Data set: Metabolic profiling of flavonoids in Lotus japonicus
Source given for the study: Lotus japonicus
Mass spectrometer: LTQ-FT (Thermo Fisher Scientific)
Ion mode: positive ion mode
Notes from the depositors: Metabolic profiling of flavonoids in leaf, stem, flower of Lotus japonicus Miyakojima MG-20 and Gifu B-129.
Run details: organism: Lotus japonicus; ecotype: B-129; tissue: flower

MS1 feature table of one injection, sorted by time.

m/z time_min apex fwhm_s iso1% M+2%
606.6351 5.66 2.5e4 5 - -
438.7118 5.66 2.3e4 6 - -
852.4852 5.66 2.2e4 5 - -
842.4562 5.66 1.9e4 4 - -
354.7509 5.66 1.8e4 5 - -
680.5674 5.66 1.7e4 4 - -
532.7025 5.68 5.7e4 5 - -
692.5941 5.68 4.3e4 6 - -
448.7409 5.68 4.1e4 8 - -
364.7798 5.68 4.0e4 6 - -
534.7004 5.68 3.8e4 5 - -
776.5556 5.68 3.6e4 6 - -
860.5172 5.68 3.4e4 6 - -
616.6641 5.68 3.1e4 6 - -
690.5965 5.68 3.0e4 6 - -
702.6232 5.68 3.0e4 5 - -
450.7388 5.68 3.0e4 6 - -
522.6736 5.68 2.7e4 5 - -
774.5591 5.68 2.5e4 5 - -
858.5186 5.68 2.0e4 5 - -
778.5531 5.68 1.9e4 5 - -
694.5919 5.68 1.7e4 6 - -
1139.6030 5.69 8.4e4 2 - -
290.8472 5.69 1.0e5 4 - -
458.7700 5.69 7.2e4 4 - -
542.7313 5.69 6.1e4 4 - -
374.8086 5.69 4.9e4 5 - -
784.5861 5.69 4.3e4 3 - -
544.7297 5.69 3.6e4 4 - -
700.6253 5.69 3.1e4 4 - -
292.8452 5.69 3.1e4 7 - -
618.6618 5.69 2.9e4 5 - -
710.6534 5.69 2.8e4 4 - -
868.5485 5.69 2.3e4 5 - -
944.4775 5.69 2.3e4 5 - -
206.8858 5.69 2.2e4 3 - -
460.7679 5.69 2.2e4 4 - -
376.8067 5.69 1.8e4 4 - -
287.1618 5.74 5.7e4 6 - -
378.9820 5.76 8.0e4 4 - -
341.0253 5.76 3.1e4 3 - -
358.1849 5.77 2.1e4 4 - -
222.0291 5.77 1.8e4 5 - -
548.9894 5.78 4.6e4 3 - -
249.2068 5.78 3.2e4 3 - -
1140.6126 5.79 2.1e4 7 - -
376.0379 5.80 2.3e4 7 - -
287.1609 5.86 7.5e4 3 - -
378.0340 5.86 5.9e4 6 - -
293.1454 5.86 4.8e4 4 - -
376.0378 5.86 2.2e4 9 - -
258.1098 5.88 2.5e4 3 - -
380.0329 5.91 1.9e4 3 - -
287.1629 5.97 5.4e4 3 - -
219.0264 5.97 1.6e4 6 - -
395.0955 5.98 1.2e5 3 - -
381.0788 6.01 2.2e4 6 - -
396.2591 6.05 3.0e4 8 - -
609.2666 6.08 9.9e4 4 - -
328.1235 6.08 2.7e4 6 - -
219.0263 6.10 4.0e4 4 - -
504.1921 6.11 9.1e4 10 21 -
810.4142 6.11 6.8e4 28 - -
282.1068 6.11 1.8e4 5 - -
245.0856 6.12 3.6e4 2 - -
389.1652 6.13 3.8e4 9 - -
439.1420 6.13 3.6e4 7 - -
227.5579 6.13 3.1e4 7 - -
262.1282 6.13 2.1e4 5 - -
665.1441 6.13 1.9e4 7 - -
652.2291 6.14 3.6e4 13 - -
871.2681 6.14 2.6e4 5 - -
434.1867 6.16 3.4e4 7 - -
376.0379 6.16 2.8e4 17 - -
417.1602 6.16 2.7e4 5 - -
617.1694 6.17 4.3e4 5 - -
810.9157 6.18 6.5e4 27 21 -
365.1053 6.18 2.6e4 5 - -
711.2205 6.18 2.2e4 7 - -
380.1063 6.19 1.0e5 3 - -
867.2372 6.19 2.9e4 8 - -
342.1392 6.19 2.3e4 9 - -
849.2263 6.19 2.3e4 5 - -
383.0761 6.20 9.5e4 3 - -
649.2186 6.21 3.9e4 5 - -
687.1747 6.21 3.2e4 6 - -
741.2306 6.21 2.6e4 6 - -
363.0677 6.22 8.0e4 3 - -
360.1498 6.22 8.7e4 6 8 -
705.1848 6.22 6.8e4 9 - -
525.1216 6.22 4.2e4 7 - -
522.2027 6.22 3.1e4 9 - -
726.3593 6.24 1.7e4 9 57 -
527.1589 6.25 3.7e4 3 - -
475.1784 6.25 2.7e4 4 - -
704.2128 6.25 9.2e4 7 - -
533.1548 6.25 2.6e4 9 - -
867.2821 6.25 2.4e4 6 - -
290.0757 6.25 2.1e4 6 - -
696.7248 6.25 1.9e4 6 - -
777.2507 6.26 2.9e4 2 - -
723.1953 6.27 9.1e4 8 25 -
875.2706 6.27 6.2e4 6 60 -
638.1735 6.27 3.7e4 6 - -
667.2288 6.27 2.5e4 6 - -
702.2659 6.27 2.2e4 5 - -
358.1341 6.27 2.1e4 5 - -
704.7143 6.28 4.2e4 8 102 -
396.0901 6.28 2.9e4 6 - -
707.2214 6.28 2.4e4 7 - -
696.2246 6.28 2.3e4 8 - -
366.0795 6.28 1.9e4 9 - -
519.1779 6.28 1.8e4 6 - -
461.1337 6.30 2.1e4 5 - -
623.1861 6.30 2.1e4 4 - -
685.2392 6.30 1.7e4 5 - -
379.0371 6.32 9.9e4 3 - -
629.1326 6.33 2.7e4 9 - -
811.4175 6.34 3.2e4 29 - -
1118.7216 6.34 2.2e4 11 76 -
371.1046 6.35 7.8e4 3 - -
569.8260 6.36 1.8e4 11 - -
325.1127 6.37 8.3e4 2 34 -
395.0949 6.38 5.5e4 7 - -
249.2059 6.38 1.9e4 12 - -
376.0379 6.39 3.7e4 12 - -
1227.3905 6.39 2.5e4 7 56 -
304.1519 6.40 7.3e4 3 - -
287.1638 6.40 7.3e4 3 - -
1123.6753 6.41 5.7e4 12 - -
1189.4334 6.41 2.3e4 7 - -
1124.6798 6.42 6.5e4 10 69 -
307.0425 6.42 5.2e4 7 - -
569.8267 6.42 2.1e4 7 65 -
293.0630 6.44 3.6e4 4 - -
370.1704 6.48 5.8e4 4 - -
1216.7583 6.48 2.0e4 8 86 47
687.1143 6.50 3.1e4 4 - -
764.2127 6.50 1.7e4 3 - -
231.1338 6.51 9.3e4 6 12 -
364.2693 6.51 6.6e4 9 20 -
365.1050 6.51 4.2e4 4 - -
991.2652 6.51 3.0e4 5 - -
384.1516 6.52 3.9e4 3 - -
746.3281 6.53 2.0e4 7 - -
229.0933 6.56 8.3e4 8 17 -
361.1533 6.57 5.1e4 10 - -
620.2395 6.59 4.0e4 6 - -
1029.2896 6.59 2.1e4 9 - -
326.1157 6.59 1.7e4 4 - -
525.1214 6.61 1.1e5 7 19 7
383.0772 6.61 3.7e4 9 - -
828.2972 6.61 2.4e4 6 - -
688.1775 6.61 2.1e4 6 - -
343.1441 6.62 5.2e4 3 - -
363.0686 6.62 9.9e4 6 - -
342.1393 6.62 6.4e4 6 - -
649.2184 6.62 6.3e4 6 38 -
867.2367 6.62 5.7e4 9 - -
544.1354 6.62 4.5e4 10 - -
666.2450 6.62 4.2e4 8 27 -
849.2265 6.62 4.0e4 7 - -
487.1657 6.62 3.8e4 7 - -
1011.2794 6.62 1.9e4 6 - -
846.3078 6.62 1.9e4 8 - -
671.1999 6.62 1.8e4 6 - -
343.1234 6.62 1.8e4 8 - -
504.2099 6.63 1.0e5 3 - -
522.2026 6.64 1.1e5 8 22 -
687.1737 6.64 8.6e4 7 - -
684.2555 6.64 4.3e4 8 25 -
1047.2986 6.65 2.1e4 10 - -
503.2081 6.65 6.0e4 6 - -
706.1881 6.65 3.7e4 8 15 -
416.1756 6.65 2.3e4 7 - -
689.2106 6.65 2.1e4 9 - -
868.2402 6.65 1.9e4 7 - -
378.0347 6.66 8.8e4 4 - -
527.1580 6.67 3.6e4 8 26 -
376.0380 6.67 2.6e4 11 - -
707.2214 6.69 6.8e4 21 - -
702.2661 6.69 4.1e4 13 - -
609.2712 6.70 8.1e4 2 - -
475.1768 6.70 5.0e4 13 - -
490.1765 6.70 3.2e4 20 - -
490.2127 6.70 1.9e4 6 - -
249.2058 6.70 1.8e4 12 - -
696.2242 6.72 7.7e4 9 61 -
1038.3397 6.72 2.4e4 7 91 -
712.1989 6.72 1.7e4 7 68 -
696.2026 6.73 9.6e4 3 - -
533.6566 6.73 4.0e4 8 - -
1388.9487 6.73 1.7e4 4 - -
867.2810 6.73 7.4e4 7 78 -
1046.3286 6.73 6.4e4 7 76 -
1217.3864 6.73 3.8e4 7 99 -
883.2568 6.73 2.2e4 7 - -
708.2245 6.73 1.9e4 18 - -
533.1549 6.75 6.5e4 14 - -
1047.3311 6.75 2.9e4 8 - -
